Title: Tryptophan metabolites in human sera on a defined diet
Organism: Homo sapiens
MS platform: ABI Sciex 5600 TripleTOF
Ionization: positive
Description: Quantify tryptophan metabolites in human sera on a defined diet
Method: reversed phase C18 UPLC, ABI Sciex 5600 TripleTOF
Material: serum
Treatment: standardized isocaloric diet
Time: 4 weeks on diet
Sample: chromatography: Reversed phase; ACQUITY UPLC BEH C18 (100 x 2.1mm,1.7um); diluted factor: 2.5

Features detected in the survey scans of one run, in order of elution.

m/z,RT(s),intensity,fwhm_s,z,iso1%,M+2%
151.091,104,7.8e1,7,-,-,-
79.060,104,7.6e1,9,-,-,-
154.065,104,7.4e1,18,-,-,-
297.294,104,5.9e1,18,-,-,-
108.088,104,5.4e1,28,-,-,-
127.051,106,4.3e2,37,-,-,-
59.052,106,2.2e2,34,-,-,-
392.337,106,1.1e2,14,-,-,-
53.847,106,6.7e1,41,-,-,-
353.361,108,6.4e2,14,-,-,-
203.072,108,5.1e2,16,-,-,-
253.208,108,4.1e2,9,-,-,-
219.199,108,3.4e2,16,-,-,-
226.288,108,3.2e2,7,-,-,-
98.992,108,3.1e2,30,-,-,-
173.096,108,3.0e2,18,-,-,-
239.264,108,2.8e2,14,-,-,-
234.119,108,2.6e2,25,-,-,-
337.061,108,2.6e2,11,-,-,-
100.083,108,2.5e2,39,-,-,-
150.944,108,2.5e2,28,-,-,-
220.136,108,2.5e2,44,-,-,-
114.100,108,2.5e2,18,-,-,-
279.191,108,2.5e2,14,-,-,-
99.052,108,2.2e2,23,-,-,-
271.122,108,2.2e2,14,-,-,-
381.324,108,2.2e2,9,-,-,-
169.212,108,2.1e2,18,-,-,-
128.079,108,2.1e2,71,-,-,-
384.348,108,1.9e2,23,-,-,-
257.206,108,1.9e2,18,-,-,-
179.127,108,1.9e2,11,-,-,-
368.353,108,1.6e2,11,-,-,-
157.077,108,1.6e2,21,-,-,-
371.359,108,1.4e2,32,-,-,-
145.149,108,1.4e2,16,-,-,-
113.143,108,1.3e2,23,-,-,-
81.075,108,1.3e2,23,-,-,-
139.124,108,1.3e2,30,-,-,-
137.107,108,1.3e2,14,-,-,-
119.098,108,1.3e2,11,-,-,-
154.101,108,1.2e2,32,-,-,-
140.084,108,1.2e2,16,-,-,-
87.050,108,1.1e2,23,-,-,-
95.056,108,1.0e2,14,-,-,-
137.935,108,9.9e1,16,-,-,-
123.091,108,9.4e1,11,-,-,-
116.117,108,9.1e1,21,-,-,-
99.126,108,8.6e1,11,-,-,-
227.229,108,8.5e1,9,-,-,-
83.055,108,8.4e1,37,-,-,-
211.167,108,8.2e1,41,-,-,-
122.107,108,8.2e1,39,-,-,-
163.056,108,7.2e1,14,-,-,-
125.928,108,7.1e1,21,-,-,-
142.137,108,6.7e1,16,-,-,-
186.167,108,5.8e1,18,-,-,-
166.915,108,5.5e1,39,-,-,-
161.113,108,5.4e1,7,-,-,-
115.084,108,5.3e1,41,-,-,-
339.312,108,5.2e1,28,-,-,-
81.039,108,5.1e1,37,-,-,-
74.065,115,9.8e1,46,-,-,-
102.100,115,8.4e1,48,-,-,-
178.105,115,4.1e1,23,-,-,-
391.331,117,6.7e2,14,-,-,-
192.053,117,6.2e2,21,-,-,-
205.108,117,5.9e2,14,-,-,-
140.107,117,5.5e2,21,-,-,-
195.140,117,4.7e2,14,-,-,-
146.041,117,4.3e2,21,-,-,-
131.942,117,3.9e2,21,-,-,-
155.194,117,3.7e2,9,-,-,-
155.097,117,3.7e2,16,-,-,-
219.129,117,3.3e2,14,-,-,-
109.038,117,3.1e2,14,-,-,-
180.122,117,3.0e2,18,-,-,-
128.045,117,2.8e2,14,-,-,-
84.966,117,2.2e2,18,-,-,-
111.053,117,2.0e2,25,-,-,-
158.133,117,1.9e2,32,-,-,-
60.048,117,1.9e2,34,-,-,-
156.116,117,1.9e2,23,-,-,-
201.076,117,1.6e2,14,-,-,-
107.915,117,1.6e2,39,-,-,-
174.975,117,1.5e2,14,-,-,-
171.097,117,1.5e2,28,-,-,-
88.047,117,1.4e2,11,-,-,-
122.070,117,1.2e2,9,-,-,-
115.097,117,1.2e2,14,-,-,-
109.911,117,1.2e2,9,-,-,-
100.120,117,1.1e2,18,-,-,-
153.142,117,9.3e1,48,-,-,-
152.084,117,9.2e1,37,-,-,-
162.074,120,5.4e2,16,-,-,-
133.942,120,3.3e2,25,-,-,-
145.046,120,2.7e2,9,-,-,-
69.049,120,1.3e2,44,-,-,-
126.982,120,4.8e1,18,-,-,-
121.110,120,4.7e1,21,-,-,-
136.089,122,1.7e2,11,-,-,-
125.108,122,8.0e1,16,-,-,-
75.031,122,4.4e1,11,-,-,-
137.145,122,3.8e1,23,-,-,-
101.032,122,3.3e1,18,-,-,-
94.073,124,3.1e2,11,-,-,-
146.073,124,1.9e2,14,-,-,-
135.939,124,1.5e2,48,-,-,-
120.055,124,8.2e1,9,-,-,-
200.976,124,8.2e1,34,-,-,-
369.357,124,7.1e1,28,-,-,-
125.071,124,6.3e1,39,-,-,-
170.098,124,5.9e1,21,-,-,-
173.097,129,3.3e2,21,-,-,-
155.018,129,3.1e2,12,-,-,-
203.993,129,2.8e2,16,-,-,-
77.044,134,3.5e2,9,-,-,-
79.060,134,3.3e2,9,-,-,-
77.019,134,1.9e2,7,-,-,-
118.076,134,1.7e2,14,-,-,-
250.067,134,8.8e1,21,-,-,-
119.719,136,7.3e2,9,-,-,-
188.088,136,6.5e2,9,-,-,-
93.077,136,3.7e2,9,-,-,-
148.089,136,3.5e2,14,-,-,-
91.061,136,3.3e2,14,-,-,-
105.078,136,1.8e2,7,-,-,-
271.296,136,1.7e2,21,-,-,-
185.979,136,1.0e2,16,-,-,-
117.067,136,9.5e1,16,-,-,-
270.307,136,6.2e1,14,-,-,-
465.501,138,2.0e2,30,-,-,-
190.014,138,1.9e2,11,-,-,-
258.916,138,1.9e2,34,-,-,-
297.295,138,1.7e2,9,-,-,-
351.344,138,1.7e2,14,-,-,-
187.078,138,1.6e2,30,-,-,-
141.067,138,1.3e2,9,-,-,-
372.150,138,1.0e2,16,-,-,-
144.975,138,8.0e1,16,-,-,-
281.081,138,7.8e1,14,-,-,-
182.081,138,7.7e1,16,-,-,-
100.940,138,7.0e1,44,-,-,-
99.124,138,6.6e1,32,-,-,-
183.132,140,3.4e2,11,-,-,-
101.068,140,2.5e2,14,-,-,-
249.083,140,1.6e2,25,-,-,-
172.000,140,1.2e2,14,-,-,-
174.131,140,8.7e1,44,-,-,-
199.079,140,8.6e1,9,-,-,-
197.148,140,8.3e1,16,-,-,-
167.051,140,7.8e1,23,-,-,-
182.981,140,6.9e1,57,-,-,-
243.912,140,6.4e1,16,-,-,-
192.179,140,5.2e1,25,-,-,-
143.096,140,4.6e1,21,-,-,-
218.011,143,2.6e2,9,-,-,-
282.153,143,2.4e2,9,-,-,-
86.103,143,1.3e2,48,-,-,-
160.979,143,5.9e1,18,-,-,-
279.164,145,1.8e2,9,-,-,-
201.978,145,1.2e2,62,-,-,-
215.994,145,8.8e1,21,-,-,-
224.092,145,7.7e1,25,-,-,-
155.194,145,7.0e1,25,-,-,-
261.156,145,5.6e1,9,-,-,-
221.139,145,5.6e1,21,-,-,-
146.074,145,5.1e1,28,-,-,-
243.210,147,6.1e2,11,-,-,-
243.111,147,3.5e2,21,-,-,-
139.088,147,2.2e2,14,-,-,-
384.349,147,1.7e2,34,-,-,-
335.166,147,1.6e2,28,-,-,-
126.980,147,1.6e2,30,-,-,-
369.361,147,1.5e2,16,-,-,-
354.364,147,1.4e2,21,-,-,-
302.042,147,1.3e2,25,-,-,-
298.152,147,1.3e2,21,-,-,-
230.127,147,1.2e2,25,-,-,-
241.911,147,1.2e2,30,-,-,-
381.325,147,1.1e2,12,-,-,-
172.992,147,1.0e2,16,-,-,-
210.951,147,9.7e1,14,-,-,-
255.262,147,9.4e1,16,-,-,-
217.884,147,9.3e1,37,-,-,-
239.263,147,9.1e1,44,-,-,-
239.115,147,8.4e1,18,-,-,-
169.213,147,8.2e1,18,-,-,-
150.035,147,7.9e1,14,-,-,-
165.078,147,7.9e1,18,-,-,-
127.160,147,7.6e1,30,-,-,-
141.177,147,7.3e1,69,-,-,-
170.134,147,7.3e1,44,-,-,-
146.095,147,7.1e1,34,-,-,-
131.129,147,6.7e1,37,-,-,-
392.336,147,6.7e1,39,-,-,-
382.330,147,6.4e1,14,-,-,-
179.127,147,5.9e1,18,-,-,-
107.095,147,5.6e1,16,-,-,-
88.083,147,5.6e1,18,-,-,-
163.056,147,5.0e1,18,-,-,-
111.126,147,4.8e1,71,-,-,-
151.077,150,1.8e2,12,-,-,-
171.165,150,5.9e1,21,-,-,-
87.949,150,5.6e1,18,-,-,-
141.972,152,4.2e2,28,-,-,-
143.972,152,4.2e2,74,-,-,-
186.976,152,4.1e2,28,-,-,-
97.975,152,4.0e2,28,-,-,-
99.977,152,2.9e2,62,-,-,-
157.982,152,2.5e2,32,-,-,-
234.118,152,2.4e2,9,-,-,-
383.341,152,2.3e2,30,-,-,-
351.343,152,2.2e2,14,-,-,-
145.969,152,1.9e2,21,-,-,-
369.394,152,1.9e2,16,-,-,-
275.923,152,1.8e2,32,-,-,-
101.972,152,1.6e2,23,-,-,-
143.047,152,1.6e2,85,-,-,-
110.018,152,1.6e2,18,-,-,-
202.973,152,1.5e2,48,-,-,-
153.070,152,1.5e2,25,-,-,-
367.343,152,1.4e2,57,-,-,-
262.885,152,1.4e2,14,-,-,-
122.976,152,1.3e2,32,-,-,-
141.081,152,1.3e2,14,-,-,-
113.117,152,1.2e2,44,-,-,-
188.109,152,1.2e2,12,-,-,-
223.087,152,1.2e2,12,-,-,-
193.142,152,1.2e2,14,-,-,-
202.166,152,1.1e2,14,-,-,-
229.170,152,1.1e2,16,-,-,-
113.044,152,1.0e2,106,-,-,-
167.124,152,1.0e2,21,-,-,-
185.003,152,1.0e2,37,-,-,-
113.142,152,9.7e1,34,-,-,-
153.107,152,9.6e1,30,-,-,-
195.966,152,9.5e1,14,-,-,-
193.938,152,9.4e1,18,-,-,-
154.981,152,9.4e1,44,-,-,-
129.983,152,9.1e1,28,-,-,-
190.127,152,9.0e1,16,-,-,-
108.090,152,8.8e1,23,-,-,-
173.146,152,8.3e1,25,-,-,-
191.956,152,7.2e1,44,-,-,-
181.000,152,6.9e1,9,-,-,-
163.957,152,6.6e1,37,-,-,-
194.101,152,6.6e1,25,-,-,-
191.126,152,6.5e1,25,-,-,-
184.903,152,6.1e1,14,-,-,-
243.995,152,6.0e1,21,-,-,-
130.083,152,5.4e1,28,-,-,-
143.949,152,5.4e1,28,-,-,-
147.060,152,5.1e1,25,-,-,-
104.017,152,4.6e1,16,-,-,-
157.114,152,4.4e1,14,-,-,-
139.052,154,8.0e1,18,-,-,-
81.022,154,7.3e1,44,-,-,-
142.100,154,6.9e1,37,-,-,-
134.084,154,4.2e1,25,-,-,-
85.947,157,1.1e2,37,-,-,-
185.101,159,4.5e2,7,-,-,-
167.088,159,2.2e2,32,-,-,-
211.131,159,2.0e2,18,-,-,-
121.075,159,1.1e2,28,-,-,-
274.045,159,1.0e2,21,-,-,-
273.199,159,9.3e1,37,-,-,-
80.029,159,5.4e1,37,-,-,-
169.113,163,4.8e2,14,-,-,-
59.052,163,3.0e2,11,-,-,-
175.994,163,2.0e2,25,-,-,-
313.182,163,1.6e2,41,-,-,-
182.099,163,1.2e2,14,-,-,-
199.130,163,1.2e2,23,-,-,-
69.999,163,1.1e2,23,-,-,-
56.052,163,9.5e1,39,-,-,-
83.055,163,7.2e1,23,-,-,-
72.085,163,7.1e1,18,-,-,-
131.980,166,1.4e2,51,-,-,-
102.063,166,1.2e2,16,-,-,-
158.169,166,5.0e1,18,-,-,-
157.099,168,6.8e1,14,-,-,-
127.084,170,3.1e2,7,-,-,-
53.016,170,2.1e2,34,-,-,-
161.027,170,1.6e2,18,-,-,-
152.084,170,1.3e2,14,-,-,-
371.362,170,1.0e2,16,-,-,-
270.312,170,7.9e1,39,-,-,-
143.095,170,6.7e1,14,-,-,-
156.002,173,5.4e2,7,-,-,-
146.131,173,2.8e2,14,-,-,-
384.347,173,1.2e2,21,-,-,-
279.190,173,1.0e2,37,-,-,-
381.325,173,8.4e1,14,-,-,-
202.130,173,6.6e1,16,-,-,-
85.034,173,6.1e1,69,-,-,-
105.963,173,5.0e1,16,-,-,-
107.095,173,4.0e1,16,-,-,-
200.095,175,1.8e2,25,-,-,-
170.101,175,8.2e1,25,-,-,-
213.146,175,6.0e1,12,-,-,-
163.127,175,5.8e1,14,-,-,-
211.164,175,5.4e1,18,-,-,-
144.976,175,4.8e1,23,-,-,-
126.976,177,2.3e2,9,-,-,-
103.964,177,6.7e1,34,-,-,-
303.920,177,5.8e1,34,-,-,-
114.065,177,5.4e1,32,-,-,-
123.066,180,3.2e2,64,-,-,-
129.065,180,1.6e2,25,-,-,-
148.111,180,1.5e2,16,-,-,-
197.110,180,1.4e2,21,-,-,-
156.118,180,1.2e2,23,-,-,-
171.165,180,1.0e2,41,-,-,-
181.088,180,9.3e1,23,-,-,-
224.092,180,8.3e1,25,-,-,-
102.021,180,6.0e1,25,-,-,-
465.503,182,2.3e2,21,-,-,-
171.081,182,1.9e2,21,-,-,-
130.170,182,1.1e2,16,-,-,-
127.063,182,8.6e1,16,-,-,-
160.110,184,4.0e2,11,-,-,-
115.064,184,2.8e2,14,-,-,-
161.113,184,9.4e1,30,-,-,-
149.074,186,6.3e2,14,-,-,-
167.086,186,6.2e2,16,-,-,-
208.157,186,5.7e2,11,-,-,-
292.136,186,4.6e2,11,-,-,-
275.920,186,4.5e2,21,-,-,-
121.075,186,4.1e2,14,-,-,-
236.966,186,3.4e2,28,-,-,-
274.122,186,3.2e2,16,-,-,-
190.953,186,3.0e2,34,-,-,-
184.118,186,2.8e2,12,-,-,-
99.053,186,2.5e2,18,-,-,-
234.008,186,2.5e2,28,-,-,-
113.069,186,2.3e2,16,-,-,-
141.068,186,2.2e2,14,-,-,-
135.958,186,2.0e2,41,-,-,-
191.954,186,2.0e2,11,-,-,-
158.097,186,1.9e2,14,-,-,-
141.001,186,1.8e2,34,-,-,-
128.082,186,1.6e2,41,-,-,-
239.265,186,1.5e2,18,-,-,-
122.976,186,1.4e2,51,-,-,-
153.071,186,1.4e2,16,-,-,-
271.296,186,1.3e2,21,-,-,-
161.986,186,1.3e2,28,-,-,-
179.089,186,1.3e2,18,-,-,-
91.513,186,1.2e2,21,-,-,-
108.053,186,1.1e2,51,-,-,-
140.084,186,9.5e1,44,-,-,-
85.107,186,5.2e1,41,-,-,-
134.070,186,4.7e1,18,-,-,-
145.944,189,6.1e2,18,-,-,-
195.933,189,5.0e2,39,-,-,-
94.973,189,2.3e2,30,-,-,-
166.102,189,2.1e2,23,-,-,-
107.959,189,2.0e2,16,-,-,-
257.129,189,1.3e2,18,-,-,-
355.114,189,6.5e1,21,-,-,-
158.018,189,6.2e1,51,-,-,-
257.277,189,4.4e1,28,-,-,-
216.147,189,4.2e1,18,-,-,-
142.100,191,5.0e2,9,-,-,-
86.066,191,3.6e2,14,-,-,-
125.071,191,3.1e2,14,-,-,-
371.147,191,2.8e2,11,-,-,-
200.096,191,2.7e2,16,-,-,-
274.129,191,2.7e2,16,-,-,-
157.099,191,2.6e2,21,-,-,-
268.996,191,2.6e2,9,-,-,-
241.280,191,2.5e2,21,-,-,-
197.936,191,2.5e2,7,-,-,-
179.123,191,2.2e2,14,-,-,-
383.343,191,2.0e2,12,-,-,-
351.348,191,1.8e2,23,-,-,-
104.079,191,1.8e2,16,-,-,-
194.138,191,1.8e2,23,-,-,-
96.051,191,1.7e2,28,-,-,-
118.132,191,1.7e2,18,-,-,-
90.514,191,1.6e2,21,-,-,-
185.007,191,1.5e2,12,-,-,-
241.146,191,1.5e2,16,-,-,-
118.951,191,1.4e2,21,-,-,-
193.941,191,1.3e2,46,-,-,-
109.036,191,1.3e2,14,-,-,-
81.022,191,1.2e2,7,-,-,-
97.961,191,1.2e2,12,-,-,-
109.110,191,1.2e2,39,-,-,-
309.877,191,1.1e2,16,-,-,-
167.125,191,1.0e2,18,-,-,-
147.128,191,9.7e1,16,-,-,-
180.119,191,9.7e1,23,-,-,-
172.994,191,8.4e1,28,-,-,-
172.150,191,8.4e1,55,-,-,-
139.052,191,7.5e1,16,-,-,-
150.141,191,5.9e1,14,-,-,-
159.063,193,4.5e2,9,-,-,-
109.073,196,4.5e2,14,-,-,-
